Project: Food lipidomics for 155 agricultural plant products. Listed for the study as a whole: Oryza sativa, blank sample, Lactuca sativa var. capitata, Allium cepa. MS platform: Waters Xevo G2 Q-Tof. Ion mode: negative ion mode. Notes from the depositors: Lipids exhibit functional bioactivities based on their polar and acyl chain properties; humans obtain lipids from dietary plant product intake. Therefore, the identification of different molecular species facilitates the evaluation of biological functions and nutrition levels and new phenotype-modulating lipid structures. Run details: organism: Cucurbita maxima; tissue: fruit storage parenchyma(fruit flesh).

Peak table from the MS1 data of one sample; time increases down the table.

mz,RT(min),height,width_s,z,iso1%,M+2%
948.713,6.33,3.7e2,2,-,-,-
919.675,6.33,3.4e2,3,-,-,-
973.719,6.33,3.4e2,3,-,-,-
831.668,6.33,2.8e2,3,-,-,-
946.671,6.33,2.6e2,2,-,-,-
219.843,6.34,4.8e2,3,-,-,-
927.625,6.34,4.1e2,4,-,-,-
948.584,6.34,3.5e2,2,-,-,-
221.843,6.34,2.9e2,2,-,-,-
975.748,6.35,7.7e2,5,-,-,-
945.689,6.35,5.9e2,6,-,-,-
930.722,6.35,5.1e2,2,-,-,-
921.697,6.35,3.2e2,5,-,-,-
158.976,6.35,2.4e2,2,-,-,-
897.657,6.35,2.2e2,3,-,-,-
904.690,6.35,2.6e2,2,-,-,-
1011.757,6.36,6.8e2,5,-,-,-
199.806,6.36,5.4e2,2,-,-,-
485.280,6.36,2.6e2,3,-,-,-
130.039,6.36,2.4e2,2,-,-,-
1012.760,6.37,3.4e2,6,-,-,-
858.615,6.37,3.1e2,2,-,-,-
144.884,6.37,6.5e2,4,-,-,-
931.712,6.37,3.4e2,3,-,-,-
959.720,6.37,2.8e2,4,-,-,-
670.455,6.38,5.8e2,2,-,-,-
972.699,6.38,4.0e2,6,-,-,-
976.745,6.39,4.0e2,6,-,-,-
142.881,6.39,2.2e2,3,-,-,-
1012.723,6.39,3.8e2,2,-,-,-
831.648,6.39,3.6e2,2,-,-,-
896.652,6.39,2.9e2,1,-,-,-
693.444,6.40,6.0e2,3,-,-,-
950.716,6.40,3.4e2,6,-,-,-
951.712,6.40,3.3e2,3,-,-,-
933.714,6.40,3.6e2,3,-,-,-
972.721,6.40,3.4e2,5,-,-,-
905.678,6.40,2.3e2,2,-,-,-
219.848,6.41,4.8e2,2,-,-,-
485.284,6.41,2.8e2,2,-,-,-
123.055,6.41,3.4e2,1,-,-,-
696.471,6.41,3.0e2,4,-,-,-
924.713,6.41,2.3e2,4,-,-,-
945.703,6.42,5.6e2,2,-,-,-
199.804,6.42,5.2e2,3,-,-,-
767.410,6.42,2.7e2,6,-,-,-
158.977,6.42,2.7e2,1,-,-,-
900.698,6.42,4.6e2,1,-,-,-
973.715,6.42,4.3e2,3,-,-,-
180.842,6.43,7.2e2,2,-,-,-
950.727,6.43,4.0e2,1,-,-,-
940.717,6.43,3.8e2,2,-,-,-
973.738,6.43,3.4e2,2,1,66,-
959.753,6.43,3.2e2,1,-,-,-
672.470,6.43,5.9e2,4,-,-,-
1103.722,6.44,4.2e2,2,-,-,-
139.009,6.44,3.0e2,3,-,-,-
830.620,6.45,3.5e2,2,-,-,-
187.942,6.45,2.6e2,3,-,-,-
903.681,6.45,5.9e2,2,-,-,-
1442.905,6.45,3.0e2,1,-,-,-
142.882,6.45,3.5e2,1,-,-,-
137.036,6.45,3.0e2,2,-,-,-
830.580,6.45,2.8e2,2,-,-,-
219.842,6.45,2.4e2,3,-,-,-
1032.768,6.46,5.7e2,4,-,-,-
766.629,6.46,4.0e2,3,1,57,-
322.713,6.46,3.7e2,5,-,-,-
923.716,6.46,3.5e2,1,-,-,-
767.422,6.46,2.7e2,1,-,-,-
789.392,6.46,2.7e2,5,-,-,-
939.721,6.47,7.6e2,1,-,-,-
692.432,6.47,2.4e2,2,-,-,-
940.738,6.48,4.7e2,3,1,41,-
905.675,6.48,2.8e2,3,-,-,-
960.761,6.48,4.7e2,2,-,-,-
947.700,6.49,4.8e2,1,-,-,-
924.702,6.49,2.3e2,3,1,52,-
939.727,6.50,7.1e2,2,-,-,-
142.885,6.50,4.0e2,2,-,-,-
224.900,6.50,2.5e2,2,-,-,-
933.731,6.51,7.0e2,4,1,46,-
1019.734,6.51,2.9e2,3,-,-,-
854.657,6.51,6.8e2,3,1,69,-
697.485,6.51,3.5e2,2,-,-,-
320.714,6.51,3.0e2,2,-,-,-
324.711,6.51,2.4e2,2,-,-,-
100.933,6.52,6.2e2,2,-,-,-
976.742,6.52,5.9e2,3,1,58,-
1018.718,6.52,5.0e2,4,-,-,-
875.655,6.52,2.8e2,2,-,-,-
767.419,6.52,2.7e2,4,-,-,-
144.882,6.53,5.8e2,4,-,-,-
921.687,6.53,5.2e2,2,-,-,-
975.750,6.53,4.3e2,3,-,-,-
139.004,6.53,3.5e2,2,-,-,-
124.050,6.53,2.4e2,2,-,-,-
1033.779,6.53,3.4e2,1,-,-,-
322.718,6.54,3.6e2,3,-,-,-
951.723,6.54,7.1e2,3,-,-,-
